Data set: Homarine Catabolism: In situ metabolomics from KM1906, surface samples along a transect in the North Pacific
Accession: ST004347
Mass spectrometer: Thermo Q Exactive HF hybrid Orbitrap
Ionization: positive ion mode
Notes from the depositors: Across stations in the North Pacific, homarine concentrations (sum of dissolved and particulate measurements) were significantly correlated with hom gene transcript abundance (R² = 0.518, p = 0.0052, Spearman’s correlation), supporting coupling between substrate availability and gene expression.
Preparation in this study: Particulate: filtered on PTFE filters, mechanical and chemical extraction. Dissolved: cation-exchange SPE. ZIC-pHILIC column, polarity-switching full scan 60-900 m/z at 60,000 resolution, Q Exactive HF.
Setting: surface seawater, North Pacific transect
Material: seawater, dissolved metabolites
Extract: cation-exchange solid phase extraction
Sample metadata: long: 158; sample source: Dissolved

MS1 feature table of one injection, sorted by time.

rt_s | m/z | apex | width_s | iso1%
411 | 316.284 | 1.7e4 | 6 | -
412 | 162.112 | 6.0e4 | 25 | -
412 | 101.060 | 2.9e4 | 22 | -
412 | 242.045 | 2.0e4 | 21 | -
412 | 356.279 | 1.8e4 | 6 | -
412 | 173.128 | 1.8e4 | 9 | -
412 | 160.097 | 1.7e4 | 62 | -
412 | 194.997 | 1.7e4 | 15 | -
412 | 144.081 | 1.6e4 | 13 | -
413 | 227.279 | 1.9e4 | 14 | -
414 | 136.112 | 1.8e4 | 23 | -
415 | 156.149 | 4.2e4 | 81 | -
415 | 178.050 | 2.0e4 | 23 | -
415 | 88.096 | 1.6e4 | 24 | -
416 | 156.991 | 2.8e4 | 34 | -
416 | 230.065 | 1.6e4 | 20 | -
416 | 174.112 | 2.5e4 | 40 | -
416 | 104.107 | 1.9e4 | 28 | -
416 | 102.067 | 1.6e4 | 19 | -
417 | 204.044 | 3.4e4 | 17 | -
417 | 326.056 | 3.1e4 | 24 | -
417 | 101.071 | 3.0e4 | 91 | -
417 | 100.040 | 2.7e4 | 30 | -
417 | 77.073 | 2.5e4 | 22 | -
417 | 314.147 | 2.1e4 | 69 | -
417 | 204.065 | 1.8e4 | 27 | -
417 | 198.113 | 1.8e4 | 52 | -
417 | 125.096 | 1.8e4 | 6 | -
417 | 129.139 | 1.7e4 | 8 | -
417 | 186.112 | 1.7e4 | 35 | -
417 | 113.071 | 1.6e4 | 16 | -
418 | 130.050 | 5.2e4 | 31 | -
418 | 384.109 | 2.3e4 | 27 | -
418 | 231.134 | 2.3e4 | 12 | -
418 | 208.169 | 2.2e4 | 78 | -
419 | 157.170 | 1.8e4 | 35 | -
420 | 119.053 | 8.8e4 | 24 | -
420 | 180.102 | 2.1e4 | 54 | -
420 | 68.050 | 1.7e4 | 5 | -
421 | 118.052 | 1.1e5 | 12 | -
421 | 151.144 | 7.7e4 | 14 | -
421 | 284.295 | 2.5e4 | 9 | -
421 | 265.177 | 2.4e4 | 15 | -
421 | 144.077 | 2.0e4 | 6 | -
421 | 264.159 | 1.9e4 | 22 | -
421 | 322.910 | 1.7e4 | 10 | -
422 | 133.105 | 4.6e4 | 24 | -
422 | 167.107 | 3.0e4 | 16 | -
422 | 63.064 | 2.1e4 | 53 | -
422 | 99.038 | 2.1e4 | 7 | -
422 | 185.117 | 2.0e4 | 8 | -
422 | 401.887 | 2.0e4 | 14 | -
422 | 244.118 | 2.0e4 | 33 | -
422 | 228.123 | 1.9e4 | 61 | -
422 | 106.065 | 1.9e4 | 6 | -
422 | 202.144 | 1.7e4 | 6 | -
422 | 169.086 | 1.7e4 | 6 | -
422 | 416.847 | 1.6e4 | 12 | -
423 | 193.095 | 3.3e4 | 20 | -
423 | 73.085 | 3.1e4 | 13 | -
423 | 258.039 | 2.4e4 | 26 | -
423 | 340.348 | 2.3e4 | 63 | -
423 | 382.130 | 2.1e4 | 20 | -
423 | 445.165 | 1.8e4 | 7 | -
423 | 126.091 | 1.7e4 | 12 | -
423 | 234.133 | 1.7e4 | 45 | -
423 | 225.134 | 1.6e4 | 10 | -
424 | 147.080 | 3.2e4 | 34 | -
424 | 160.097 | 2.4e4 | 9 | -
424 | 111.081 | 2.2e4 | 55 | -
424 | 113.060 | 2.1e4 | 31 | -
424 | 166.975 | 1.9e4 | 10 | -
424 | 170.154 | 1.9e4 | 8 | -
424 | 140.082 | 1.8e4 | 29 | -
424 | 143.106 | 1.7e4 | 10 | -
425 | 99.092 | 3.2e4 | 16 | -
425 | 195.122 | 2.9e4 | 67 | -
425 | 228.091 | 2.5e4 | 15 | -
425 | 148.034 | 2.4e4 | 9 | -
425 | 198.149 | 2.4e4 | 76 | -
425 | 123.040 | 2.2e4 | 29 | -
425 | 165.139 | 1.9e4 | 8 | -
425 | 116.045 | 1.9e4 | 15 | -
426 | 136.021 | 8.4e4 | 5 | -
426 | 119.991 | 4.9e4 | 6 | -
426 | 172.097 | 4.3e4 | 55 | -
426 | 161.012 | 2.0e4 | 13 | -
426 | 109.065 | 1.8e4 | 11 | -
427 | 66.035 | 2.9e4 | 21 | -
427 | 134.032 | 2.7e4 | 11 | -
427 | 239.128 | 2.0e4 | 67 | -
427 | 189.066 | 8.7e4 | 28 | -
427 | 98.090 | 4.0e4 | 12 | -
427 | 129.102 | 2.3e4 | 11 | -
428 | 216.142 | 4.3e4 | 9 | -
428 | 125.082 | 2.3e4 | 10 | -
428 | 243.207 | 2.1e4 | 79 | -
429 | 157.097 | 7.0e4 | 26 | -
429 | 199.127 | 4.9e4 | 5 | -
429 | 195.088 | 3.6e4 | 17 | -
